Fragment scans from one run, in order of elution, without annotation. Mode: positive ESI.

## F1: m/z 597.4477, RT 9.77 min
597.4484 999
595.4322 550
341.1978 454
343.2138 391
339.1820 204
342.2013 120
344.2157 71
594.4244 56
325.2030 54
340.1857 52
345.2290 36
581.4529 28
173.1084 24
579.4352 23
147.0916 20
580.4396 18
159.0937 18
135.0918 18
537.4225 17
369.1941 17
121.0716 17
133.0728 17

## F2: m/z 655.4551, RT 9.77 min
655.4557 999
399.2068 548
339.1822 418
653.4462 181
595.4347 126
400.2098 112
340.1866 106
597.4426 75
401.2187 67
593.4144 57
596.4412 52
355.2103 38
652.4757 36
397.1921 34
514.4988 31
271.1897 29
341.2022 29
598.4506 27
402.2252 26
532.4965 26
147.0916 21
339.2348 20

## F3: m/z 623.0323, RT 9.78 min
623.0316 999
540.0037 873
477.9850 347
558.0153 300
369.1935 172
393.9626 170
475.9897 151
455.9824 146
619.4834 118
413.9677 104
620.4921 103
621.4490 101
415.9659 100
541.0096 97
367.1785 83
351.9497 69
331.9428 69
289.9289 63
371.2101 55
559.4615 51
457.9785 45
121.0714 40

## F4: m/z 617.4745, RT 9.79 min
617.4749 999
615.4596 502
557.4524 376
361.2262 141
558.4573 133
540.0040 100
301.2015 96
614.4478 68
359.2107 60
362.2294 35
559.4589 30
558.0137 29
477.9869 28
555.4332 21
455.9843 19
475.9911 18
393.9645 17
302.2044 14
299.1865 14
413.9740 14
331.9416 12
360.2108 11

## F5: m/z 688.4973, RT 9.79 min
432.2480 999
433.2523 290
688.4965 217
368.2465 169
434.2515 71
685.5050 61
624.4960 52
369.2514 44
686.5001 37
625.4987 29
234.1298 21
166.0596 20

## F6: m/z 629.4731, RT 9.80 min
629.4731 999
627.4560 816
373.2259 547
626.4491 300
626.5344 293
371.2109 271
627.5374 159
374.2286 126
375.2380 66
370.2007 62
372.2151 55
369.1923 48
571.4529 47
343.2132 46
311.2075 44
323.1864 43
341.1948 42
159.0918 38
325.2002 38
357.2029 37
175.0871 36
243.1543 36

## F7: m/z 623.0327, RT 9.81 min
623.0317 999
540.0043 840
477.9847 312
558.0159 241
369.1943 223
475.9897 178
393.9626 162
455.9835 160
415.9663 116
413.9715 102
621.4520 96
367.1779 91
541.0040 86
371.2107 85
619.4899 84
620.4835 82
331.9412 77
351.9529 60
289.9310 58
84.9950 48
370.2005 43
457.9771 43

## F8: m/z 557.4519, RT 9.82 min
557.4517 999
555.4346 237
299.1851 127
303.2163 102
301.2005 83
147.0905 45
159.0925 40
329.2341 39
139.0488 39
145.0737 35
161.1085 35
301.1645 33
123.0884 33
554.4241 33
131.0578 31
300.1893 30
95.0533 30
135.0902 29
121.0730 29
304.2184 29
165.1030 28
173.1102 28

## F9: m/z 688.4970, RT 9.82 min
688.4965 999
432.2487 714
368.2469 312
624.4979 280
433.2520 203
625.5017 143
685.4912 101
369.2515 66
686.4773 60
434.2510 57
234.1288 50
166.0605 36
336.3183 31
626.5042 27
625.4459 27
137.0328 23
337.3166 22
235.1326 21
370.2601 20
429.2202 20
177.0670 15
108.0172 15

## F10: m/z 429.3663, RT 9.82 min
165.0675 999
177.0692 218
163.0880 202
191.0853 172
205.1025 148
429.3660 136
149.0705 120
166.0705 83
175.0884 65
219.1192 65
137.0701 61
233.1354 55
135.0538 38
247.1528 36
177.1022 31
179.0820 31
109.0712 29
201.1075 29
151.0484 27
95.0532 25
178.0715 24
289.2044 24

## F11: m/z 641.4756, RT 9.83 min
639.4597 999
641.4756 997
355.1785 501
385.2265 258
581.4525 150
638.5321 133
638.4731 130
356.1815 129
339.2905 125
353.1975 122
518.4912 118
500.4787 112
520.5057 112
579.4355 109
502.4941 105
325.2019 98
383.2134 97
582.4582 77
386.2289 74
387.2055 73
264.2535 72
387.2448 70

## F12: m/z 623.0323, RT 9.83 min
623.0319 999
540.0040 818
369.1949 362
477.9855 284
558.0156 246
475.9887 194
455.9831 178
393.9627 167
621.4776 156
367.1776 129
415.9664 109
413.9705 102
371.2102 100
541.0071 99
331.9432 89
620.4624 86
620.4859 83
84.9940 76
619.4799 63
351.9514 61
370.1974 59
159.0928 51

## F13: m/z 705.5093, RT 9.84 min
705.5092 999
451.2763 288
449.2610 167
452.2802 75
450.2646 52
422.2992 30
642.5793 28
448.2444 25
703.5002 21
395.2104 17
702.4645 15
358.2964 14
137.0328 13
453.2850 10
569.4535 7
702.5627 7
643.5816 7
411.2807 6
396.2162 6
633.4451 6

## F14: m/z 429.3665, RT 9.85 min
165.0671 999
177.0685 202
205.1023 185
191.0857 179
163.0878 176
429.3650 126
149.0707 125
166.0711 91
219.1196 86
175.0897 70
233.1351 45
201.1069 44
137.0694 42
177.1040 32
135.0528 31
192.0893 29
303.2202 28
187.0899 27
109.0714 26
139.0493 25
159.0913 24
206.1048 23

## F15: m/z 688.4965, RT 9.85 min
688.4962 999
432.2487 800
137.0325 448
368.2475 350
624.4965 329
433.2516 234
411.2822 197
177.0683 125
625.5007 121
685.4689 107
175.0527 99
189.0693 95
369.2527 90
412.2863 84
203.0870 76
234.1281 69
686.4691 66
138.0365 59
271.1533 58
325.2047 56
626.5062 50
434.2476 50

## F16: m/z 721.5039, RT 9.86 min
721.5036 999
571.4683 870
719.4899 548
569.4532 430
465.2545 424
572.4695 347
463.2426 196
467.2701 175
466.2591 153
570.4543 149
718.5295 117
718.5048 98
184.0528 82
315.2155 79
469.3123 77
468.2715 64
160.9954 56
464.2404 50
573.4691 49
701.4757 46
327.2183 42
185.0541 42

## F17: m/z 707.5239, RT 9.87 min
707.5239 999
705.5084 286
451.2764 267
452.2805 82
449.2610 49
450.2636 15
453.2829 14
377.2010 7
571.4681 7
633.4500 7

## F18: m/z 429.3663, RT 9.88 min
165.0673 999
191.0858 183
163.0878 182
177.0681 158
205.1029 150
429.3666 135
149.0701 132
166.0706 110
219.1181 96
175.0887 61
233.1359 52
173.1099 48
159.0926 36
192.0900 31
177.1030 31
137.0698 31
201.1083 28
135.0533 27
427.2974 27
179.0850 27
247.1513 26
215.1241 26

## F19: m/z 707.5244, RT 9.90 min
707.5238 999
705.5082 333
451.2764 263
452.2800 76
449.2600 65
377.2002 21
450.2631 19
633.4495 19
453.2838 12
605.4523 11
634.4502 10
571.4708 8

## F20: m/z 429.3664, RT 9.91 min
165.0670 999
191.0857 200
205.1022 165
149.0707 156
163.0878 133
177.0678 132
429.3662 121
219.1192 89
166.0722 70
175.0898 52
215.1234 43
201.1065 41
164.0914 39
303.2180 38
159.0938 37
233.1373 34
192.0867 33
178.0738 32
137.0691 31
177.1065 29
137.0325 29
119.0557 26

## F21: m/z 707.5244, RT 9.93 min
707.5237 999
705.5087 422
451.2758 291
449.2596 106
452.2802 79
704.5121 27
642.5812 27
377.2009 27
633.4474 26
334.3002 25
422.3000 24
450.2623 22
346.2631 20
453.2818 19
394.3207 19
448.2499 18
108.0179 13
333.1932 12
423.3013 12
643.5820 12
376.3089 11
605.4594 11

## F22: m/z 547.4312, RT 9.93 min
547.4312 999
487.4083 160
545.4025 139
346.2737 109
488.4112 68
544.4374 50
291.1801 40
414.3405 37
481.3981 36
347.2796 23
289.1634 22
482.4053 14
279.2131 13
159.0910 11
545.5033 9
489.4208 8
119.0565 8
287.1819 8
415.3413 7
544.5056 6
121.0738 6
161.1080 6

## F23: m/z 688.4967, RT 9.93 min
688.4968 999
432.2478 630
368.2473 310
624.4973 198
433.2513 181
685.4974 110
137.0327 110
625.4994 106
369.2499 98
686.5054 57
434.2515 57
411.2808 47
626.5026 43
300.1790 28
370.2605 27
166.0613 27
686.0056 24
429.2177 23
109.0699 23
234.1281 22
271.1526 21
175.0531 21

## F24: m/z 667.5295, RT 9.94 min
137.0329 999
411.2822 408
135.0893 362
147.9873 361
665.4879 348
346.2626 341
219.1194 284
163.0877 274
189.0706 272
315.1831 270
287.1873 230
560.4989 225
664.5212 223
177.0677 214
542.4899 203
347.2107 183
247.1168 182
325.2060 180
145.0749 173
438.2954 170
107.0536 165
602.5151 164

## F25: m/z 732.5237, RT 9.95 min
732.5231 999
668.5238 261
480.3079 238
416.3071 167
669.5270 130
481.3118 78
417.3101 49
670.5294 30
482.3113 29
610.5171 28
418.3206 26
730.5339 24
358.2980 20
626.5112 19
279.0724 18
611.5188 15
729.5488 14
428.3648 13
349.1890 10
374.2925 9
383.3590 8
717.5021 8

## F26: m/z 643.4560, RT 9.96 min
643.4560 999
641.4756 622
520.5058 186
502.4945 179
264.2540 141
385.2263 108
640.4625 104
518.4906 94
581.4529 86
262.2380 86
500.4803 80
280.2488 67
359.2093 58
585.4822 58
352.3119 55
521.5085 48
519.4921 47
503.4987 46
501.4820 41
325.2031 37
583.4692 33
582.4562 32

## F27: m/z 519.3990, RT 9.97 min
519.3992 999
517.2567 191
237.1297 91
516.4015 28
488.2189 27
517.3747 22
477.3466 21
269.2112 19
159.0928 16
147.0915 16
107.0546 15
269.1719 15
238.1628 14
133.0749 13
109.0705 12
173.1094 12
213.1442 12
119.0559 11
105.0379 11
161.1084 10
123.0897 9
175.1220 8

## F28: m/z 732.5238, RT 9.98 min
732.5234 999
668.5248 312
480.3078 303
416.3065 195
669.5272 155
481.3109 86
417.3099 47
670.5295 38
610.5186 36
418.3207 32
482.3103 29
730.5292 26
626.5132 22
729.5373 19
428.3672 18
279.0726 17
358.2998 17
627.5170 16
374.2968 14
611.5182 13
673.4648 11
717.4963 11

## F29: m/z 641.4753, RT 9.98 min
641.4745 999
352.3112 297
639.4601 221
385.2258 213
359.2100 187
581.4536 149
520.5056 113
416.3114 105
502.4945 95
325.2027 87
500.4780 82
518.4899 82
582.4582 64
579.4374 60
264.2538 59
638.4470 59
383.2110 57
108.0171 56
386.2308 51
360.2127 48
262.2360 47
353.3139 45

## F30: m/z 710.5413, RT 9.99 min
707.5233 999
708.5276 594
334.3005 181
394.3245 179
333.1949 151
451.2743 142
458.3249 127
710.5320 122
440.3141 88
416.3090 81
352.3090 80
452.2825 70
108.0179 54
398.3008 52
376.3118 49
395.3317 42
165.0684 42
133.9987 40
184.0517 36
335.2995 35
334.2025 34
459.3303 32

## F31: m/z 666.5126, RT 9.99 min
666.5112 999
602.5120 316
438.2954 310
374.2949 147
603.5156 135
439.2992 97
375.2988 41
604.5204 33
440.2956 23
124.0144 22
663.4952 19
137.0342 15
586.5150 14
376.3111 14
147.9877 13
411.2826 13
445.3982 11
560.5024 11
531.4728 11
611.4675 11
664.5089 10
542.4906 10

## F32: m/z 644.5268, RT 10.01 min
352.3107 999
416.3124 308
353.3141 222
641.4744 219
108.0170 216
520.5062 148
502.4947 140
642.4783 137
264.2536 121
359.2079 106
581.4527 84
417.3168 81
334.3007 75
535.3209 75
518.4871 75
385.2262 69
262.2362 66
500.4777 64
280.2480 57
521.5106 45
398.3024 43
503.5000 40

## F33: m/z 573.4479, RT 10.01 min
573.4469 999
513.4238 135
571.4288 116
345.2287 101
514.4277 58
315.1803 26
317.1966 23
346.2321 23
319.2121 22
285.2052 22
555.4400 21
159.0920 17
515.4318 15
570.4305 13
109.0710 13
133.0741 12
173.1089 12
280.2502 11
274.2386 10
267.1566 10
556.4397 10
175.1264 9

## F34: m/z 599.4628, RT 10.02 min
599.4631 999
597.4479 413
343.2133 291
341.1985 113
345.2301 111
596.4369 66
344.2168 58
342.2000 26
346.2340 17
327.2170 16
583.4683 14
340.1861 13
347.2429 11
537.4171 11
539.4175 10
135.0898 10
325.2004 10
219.0422 10
133.0737 10
159.0928 9
339.1811 9
175.1257 9

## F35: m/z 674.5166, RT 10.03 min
674.5162 999
422.2997 380
610.5168 310
358.2981 155
611.5206 140
423.3029 103
355.2138 50
611.4653 50
671.4868 46
359.3018 38
612.5222 31
672.4948 27
612.4704 26
424.2990 24
360.3135 23
150.0636 15
136.0452 13
220.1485 12
356.2179 12
376.3127 9
613.4816 8
178.0967 8

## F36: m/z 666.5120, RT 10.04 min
666.5106 999
438.2960 379
602.5105 365
374.2943 175
603.5158 144
352.3115 99
439.2980 96
663.4979 94
612.4937 63
611.4641 60
416.3093 51
375.3004 49
355.2173 49
603.4650 41
347.2115 37
664.5074 35
137.0337 34
560.5004 32
605.4528 31
411.2369 29
147.9894 29
411.2045 29

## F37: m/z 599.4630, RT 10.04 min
599.4630 999
597.4467 463
343.2141 255
341.1975 140
345.2293 124
344.2166 62
596.4354 56
539.4377 28
342.2025 28
346.2311 20
347.2433 17
583.4655 15
219.0456 15
344.1825 14
327.2179 13
540.4433 13
166.0241 12
121.0732 12
161.1079 12
579.4301 11
147.0911 10
157.0753 10

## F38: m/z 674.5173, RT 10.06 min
674.5161 999
422.2994 425
610.5163 353
611.5191 173
671.4846 172
358.2981 170
423.3054 100
353.3148 100
352.3112 97
672.4888 93
611.4588 88
612.5153 61
417.3135 43
355.2155 41
613.4919 39
308.2803 37
108.0168 34
415.2375 33
359.3053 31
424.2953 31
220.1481 24
360.3152 19

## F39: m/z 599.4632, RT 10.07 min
599.4628 999
597.4480 499
343.2148 219
345.2281 153
341.1979 133
539.4407 98
596.4366 71
344.2191 49
342.2021 41
540.4476 31
346.2316 29
254.2315 19
285.2077 19
339.1806 15
166.0258 13
159.0925 13
145.0758 11
219.0463 11
347.2413 11
147.0922 11
541.4387 10
109.0705 10

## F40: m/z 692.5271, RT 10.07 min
692.5266 999
438.2956 263
628.5277 219
374.2943 108
690.5105 91
629.5315 85
439.2982 72
689.5006 69
375.2953 27
434.2621 21
440.2936 18
626.5139 17
336.3157 17
277.2001 17
416.3085 16
630.5359 16
400.3180 16
313.2034 14
433.2474 14
376.3120 14
411.2621 12
662.4481 11

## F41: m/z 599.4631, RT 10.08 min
599.4622 999
597.4476 617
343.2135 280
341.1979 167
345.2303 150
596.4377 94
539.4404 89
344.2191 54
342.2002 37
540.4474 34
346.2334 32
340.1856 20
254.2319 16
285.2067 16
175.1269 16
347.2460 15
537.4231 13
323.1878 13
283.1882 13
119.0555 13
95.0539 12

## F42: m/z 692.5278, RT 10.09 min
692.5266 999
438.2956 288
628.5266 253
374.2933 124
629.5293 92
690.5068 76
439.2992 68
689.4925 58
375.2989 32
630.5331 21
440.2937 17
434.2596 17
313.2043 16
376.3053 16
626.5101 16
225.1460 14
435.2688 12
406.2091 12
277.1993 12
557.4869 12
336.3127 11
230.0769 10

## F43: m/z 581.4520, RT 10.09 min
581.4506 999
579.4385 696
325.2023 693
578.4436 292
323.1862 283
327.2179 271
326.2067 154
324.1897 65
327.1837 52
328.2220 49
147.0914 49
119.0564 48
211.1277 42
105.0386 41
121.0723 34
107.0547 34
295.1824 34
133.0732 33
267.1953 31
93.0364 30
109.0711 30
199.1280 29

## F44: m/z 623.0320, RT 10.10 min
623.0325 999
540.0035 861
477.9863 309
561.4249 292
558.0164 262
621.4451 225
393.9633 187
475.9900 178
367.1800 177
455.9823 160
369.1936 160
415.9646 155
541.0077 118
413.9704 116
331.9429 115
305.1745 103
621.5058 95
562.4263 87
351.9504 84
339.1815 73
620.4724 66
289.9301 63

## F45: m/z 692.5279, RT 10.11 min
692.5266 999
438.2952 300
628.5273 269
690.5083 170
374.2938 151
629.5312 146
439.2984 88
689.4866 77
434.2634 54
626.5107 51
375.2970 36
370.2634 28
630.5350 21
440.2961 19
212.0647 18
435.2673 18
627.5118 17
376.3082 16
230.0759 15
352.3087 14
406.2075 13
557.4897 12

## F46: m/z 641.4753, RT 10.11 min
641.4752 999
385.2263 456
639.4604 336
357.2303 263
386.2306 123
581.4503 98
341.2339 88
383.2093 67
358.2334 61
638.5339 61
638.4497 54
579.4373 51
403.2394 46
387.2403 45
325.2019 40
421.2856 35
582.4586 34
502.4928 33
500.4800 32
583.4711 31
520.5062 24
382.1951 22

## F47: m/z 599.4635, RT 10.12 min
599.4630 999
597.4478 889
596.4375 299
345.2291 219
341.1975 189
343.2124 165
539.4397 70
342.2002 51
347.2103 47
340.1880 46
344.2178 43
346.2320 42
315.1825 38
147.0919 37
161.1087 34
339.1818 33
540.4435 31
323.1865 26

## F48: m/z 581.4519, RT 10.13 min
581.4515 999
578.4449 657
579.4399 647
325.2021 430
323.1859 143
327.2173 120
326.2059 90
295.1749 46
267.1958 46
324.1894 36
133.0732 36
159.0927 34
211.1279 32
145.0742 29
296.1792 29
105.0396 26
199.1271 24
185.1099 23
183.0962 21
131.0582 21
187.1266 20
157.0755 20

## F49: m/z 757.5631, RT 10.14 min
757.5621 999
471.3256 296
472.3283 69
469.3090 60
470.3151 21
473.3325 17
755.5537 16
754.5745 13
625.5168 10
339.2755 9
428.3680 7
184.0512 7

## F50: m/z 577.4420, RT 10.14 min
577.4420 999
325.2025 110
295.1747 100
575.4631 86
575.3831 81
323.1866 67
321.1709 24
574.4485 23
319.2120 17
296.1783 17
324.1883 17
535.3923 14
159.0925 14
147.0918 13
237.1305 12
267.1952 11
107.0560 11
165.0672 11
145.0754 10
121.0727 10
161.1084 10
211.1275 10

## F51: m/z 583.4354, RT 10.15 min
583.4337 999
581.4514 731
325.2024 611
580.4428 167
327.2171 129
326.2056 122
307.1910 41
329.1985 29
327.1846 27
133.0742 23
328.2182 23
329.2345 22
173.1096 21
159.0921 21
119.0571 19
324.1913 19
145.0735 19
147.0898 18
525.4260 15

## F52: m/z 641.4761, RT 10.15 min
641.4756 999
639.4601 879
638.4504 382
581.4518 346
385.2272 306
383.2102 302
638.5330 175
579.4365 168
325.2022 101
384.2104 90
582.4582 87
225.0564 84
583.4645 72
386.2318 71
580.4391 64
585.4841 61
387.2361 57
357.2285 53
382.1984 51
520.5003 51
578.4241 45
518.4875 42

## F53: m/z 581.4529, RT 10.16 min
325.2024 999
581.4524 555
326.2060 242
579.4374 215
327.2166 106
307.1907 80
578.4448 75
323.1866 71
119.0565 27
147.0919 23
133.0739 22
175.1249 22
159.0924 21
157.0761 21
145.0756 20

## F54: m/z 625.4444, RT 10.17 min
369.1946 999
622.0288 311
625.4448 266
370.1982 243
623.0333 70
623.4653 49
540.0034 42
371.2045 41
622.4830 35

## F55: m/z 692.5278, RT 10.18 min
692.5277 999
438.2956 307
628.5276 287
374.2955 150
629.5309 110
439.3001 79
449.2610 62
690.5156 45
630.5385 41
375.2973 36
689.4915 31
689.5300 27
434.2620 22
440.2944 22
450.2647 19
376.3090 18
352.3101 13
437.2988 13
631.5477 11
626.5205 9
152.0444 9
612.5315 8

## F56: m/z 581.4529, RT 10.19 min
325.2025 999
581.4531 409
326.2061 212
307.1904 75
579.4372 58
327.2130 39

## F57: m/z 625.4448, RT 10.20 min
369.1945 999
622.0288 946
625.4459 265
623.0319 250
370.1983 242
623.4634 160
371.2086 120
540.0021 118
563.4417 76
367.1780 62
307.1907 55
367.2144 46
558.0164 41
622.4838 41
477.9836 40
341.1994 34
558.4860 33
393.9634 30
564.4432 29
475.9893 28
311.2094 23
541.0118 20

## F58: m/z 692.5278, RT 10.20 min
692.5273 999
438.2957 353
449.2605 275
628.5282 272
374.2933 159
629.5293 142
690.5152 138
689.5269 115
439.2994 81
450.2628 66
434.2662 43
630.5348 40
375.2988 32
352.3092 31
440.2912 30
443.3456 29
370.2632 24
437.2966 22
435.2729 19
626.5105 18
135.0901 18
152.0436 17

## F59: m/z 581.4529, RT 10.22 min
325.2023 999
581.4522 504
326.2054 222
579.4371 192
323.1863 71
307.1911 68
327.2150 58
578.4235 30
133.0743 29
175.1253 28
159.0924 27
147.0914 25
324.1911 23

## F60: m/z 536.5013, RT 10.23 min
262.2374 999
263.2410 210
280.2494 175
250.2364 84
281.2530 39
256.2478 35
518.4893 28
94.0324 25

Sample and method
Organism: Sarcophyton glaucum
Instrument: maXis
This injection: latitude and longitude as deposited: 7.27 N, 134.53 E; method: C18 reverse phase, ESI positive, maXis; material: soft coral tissue, dried; extract: dichloromethane-methanol (1:1); genotype: clade F
Title: Sarcophyton coral samples from Palau
Repository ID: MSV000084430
